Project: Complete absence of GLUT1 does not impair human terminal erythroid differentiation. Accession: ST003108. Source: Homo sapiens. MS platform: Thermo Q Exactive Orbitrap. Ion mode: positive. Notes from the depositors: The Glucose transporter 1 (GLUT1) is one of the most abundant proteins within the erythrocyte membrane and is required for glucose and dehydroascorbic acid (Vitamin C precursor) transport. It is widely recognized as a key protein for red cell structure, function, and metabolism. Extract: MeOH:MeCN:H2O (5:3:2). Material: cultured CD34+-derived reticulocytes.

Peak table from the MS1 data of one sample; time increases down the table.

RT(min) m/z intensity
3.65 139.1229 9.7e3
3.65 150.0899 8.5e3
3.65 73.0769 8.1e3
3.65 769.5549 7.9e3
3.65 102.0748 7.8e3
3.65 341.0176 7.3e3
3.65 166.1339 7.0e3
3.65 890.5404 6.7e3
3.65 110.0842 6.2e3
3.66 71.0612 4.5e4
3.66 134.0713 3.0e4
3.66 160.0743 2.6e4
3.66 112.0635 1.9e4
3.66 87.0560 1.6e4
3.66 139.0738 1.4e4
3.66 129.0660 1.3e4
3.66 97.0640 1.2e4
3.66 105.0451 1.1e4
3.66 281.0508 9.9e3
3.66 188.0928 9.8e3
3.66 142.0611 8.7e3
3.66 98.0606 8.1e3
3.66 248.0587 7.8e3
3.66 196.1556 7.6e3
3.66 142.1338 7.6e3
3.66 139.0500 7.3e3
3.66 168.1131 6.0e3
3.66 850.2499 1.2e5
3.67 559.4828 9.5e4
3.67 355.0695 3.0e4
3.67 449.3619 2.5e4
3.67 604.5406 1.4e4
3.67 471.3442 1.4e4
3.67 423.3227 1.3e4
3.67 429.0882 8.3e3
3.68 581.4646 6.6e4
3.68 383.3305 2.6e4
3.69 641.4779 2.3e4
3.69 809.6649 1.2e4
3.69 133.1013 1.1e4
3.69 145.1011 9.1e3
3.69 159.1168 7.9e3
3.69 717.6356 6.7e3
3.69 282.2788 5.7e3
3.69 380.3369 5.4e3
3.70 385.3460 2.2e5
3.70 426.3725 2.7e4
3.70 907.7713 1.4e4
3.70 776.2313 8.0e3
3.70 881.7561 7.4e3
3.70 753.5902 6.3e3
3.71 459.3017 1.0e4
3.71 479.3724 9.3e3
3.72 445.1195 4.7e4
3.72 684.2021 1.7e4
3.73 467.1015 1.3e5
3.73 462.1460 1.2e5
3.73 962.6704 4.8e4
3.73 415.1745 3.6e4
3.73 924.2685 2.9e4
3.73 483.0754 1.8e4
3.73 471.2373 1.6e4
3.73 955.5685 2.6e5
3.73 74.0973 2.2e5
3.73 101.0714 2.1e5
3.73 184.8888 1.9e5
3.73 218.9196 1.9e5
3.73 184.0580 1.8e5
3.73 105.9542 1.6e5
3.73 112.1124 1.3e5
3.73 330.2032 1.3e5
3.73 107.9672 1.3e5
3.73 130.1591 1.2e5
3.73 82.9456 1.2e5
3.73 289.1767 1.1e5
3.73 162.9068 1.1e5
3.73 194.1174 1.0e5
3.73 252.8760 8.6e4
3.73 88.1127 7.7e4
3.73 243.9414 6.3e4
3.73 158.1539 5.8e4
3.73 115.1233 5.7e4
3.73 248.1635 5.7e4
3.73 135.0029 5.7e4
3.73 178.1225 5.5e4
3.73 206.8938 5.5e4
3.73 850.5541 5.5e4
3.73 171.1854 5.2e4
3.73 326.8763 5.2e4
3.73 258.1459 4.9e4
3.73 702.2126 4.5e4
3.73 148.9352 4.3e4
3.73 116.1437 4.3e4
3.73 190.9017 4.3e4
3.73 204.0978 4.1e4
3.73 242.8474 4.1e4
3.73 141.0658 3.9e4
3.73 180.1017 3.9e4
3.73 118.1229 3.6e4
3.73 208.8908 3.2e4
3.73 86.0971 3.2e4
3.73 172.0942 3.0e4
3.73 182.1902 2.9e4
3.73 136.1120 2.6e4
3.73 155.1542 2.5e4
3.73 116.0821 2.4e4
3.73 88.0763 2.4e4
3.73 141.1023 2.3e4
3.73 318.1669 2.2e4
3.73 704.2102 2.1e4
3.73 225.1347 2.1e4
3.73 213.0868 2.1e4
3.73 182.1174 2.0e4
3.73 173.0784 2.0e4
3.73 276.1187 1.9e4
3.73 176.0916 1.7e4
3.73 194.1538 1.7e4
3.73 116.1073 1.5e4
3.73 900.5683 1.4e4
3.73 315.1670 1.3e4
3.73 338.3413 1.3e4
3.73 164.1434 1.2e4
3.73 776.5545 1.1e4
3.74 131.9618 2.7e5
3.74 312.1927 2.1e5
3.74 362.9258 2.0e5
3.74 353.2192 1.9e5
3.74 430.9133 1.8e5
3.74 189.1133 1.8e5
3.74 242.9252 1.7e5
3.74 249.9149 1.5e5
3.74 206.1399 1.2e5
3.74 133.9599 1.2e5
3.74 173.2012 1.1e5
3.74 352.8971 9.9e4
3.74 420.8844 9.1e4
3.74 277.9098 9.0e4
3.74 294.9386 8.5e4
3.74 222.1123 8.0e4
3.74 288.1927 7.5e4
3.74 128.1435 7.0e4
3.74 150.1277 6.8e4
3.74 498.9005 6.7e4
3.74 166.0975 6.3e4
3.74 488.3106 6.1e4
3.74 125.0711 5.1e4
3.74 148.0868 4.9e4
3.74 232.8964 4.9e4
3.74 106.9510 4.4e4
3.74 295.1663 4.0e4
3.74 174.9379 3.9e4
3.74 96.9223 3.5e4
3.74 510.2927 3.1e4
3.74 148.0967 2.7e4
3.74 170.1538 1.8e4
3.75 238.9071 1.4e5
3.76 94.5474 2.3e5
3.76 173.0672 1.4e5
3.76 316.8498 8.6e4
3.76 80.0502 8.4e4
3.76 153.0328 7.4e4
3.76 384.8373 7.3e4
3.77 334.9110 2.8e5
3.77 466.3288 2.4e5
3.77 228.0074 2.4e5
3.77 122.5474 2.3e5
3.77 132.0407 2.3e5
3.77 133.5301 2.0e5
3.77 208.0151 1.9e5
3.77 162.9936 1.9e5
3.77 166.9884 1.8e5
3.77 178.0061 1.6e5
3.77 74.0330 1.6e5
3.77 354.9316 1.3e5
3.77 202.9960 1.3e5
3.77 169.0457 1.3e5
3.77 166.9987 1.2e5
3.77 255.9386 1.1e5
3.77 324.8827 1.1e5
3.77 315.9289 1.1e5
3.77 274.9023 9.5e4
3.77 295.8811 9.1e4
3.77 290.8865 8.6e4
3.77 74.0343 8.2e4
3.77 296.9651 7.5e4
3.77 104.0307 7.1e4
3.77 142.9804 7.0e4
3.77 327.9184 7.0e4
3.77 487.2706 6.2e4
3.77 127.9678 2.5e5
3.77 100.0117 2.5e5
3.77 211.0103 2.2e5
3.77 407.7562 2.1e5
3.77 239.1058 1.9e5
3.77 248.8625 1.7e5
3.77 271.9162 1.7e5
3.77 101.0121 1.5e5
3.77 74.5314 1.5e5
3.77 182.0221 1.2e5
3.77 114.9566 1.1e5
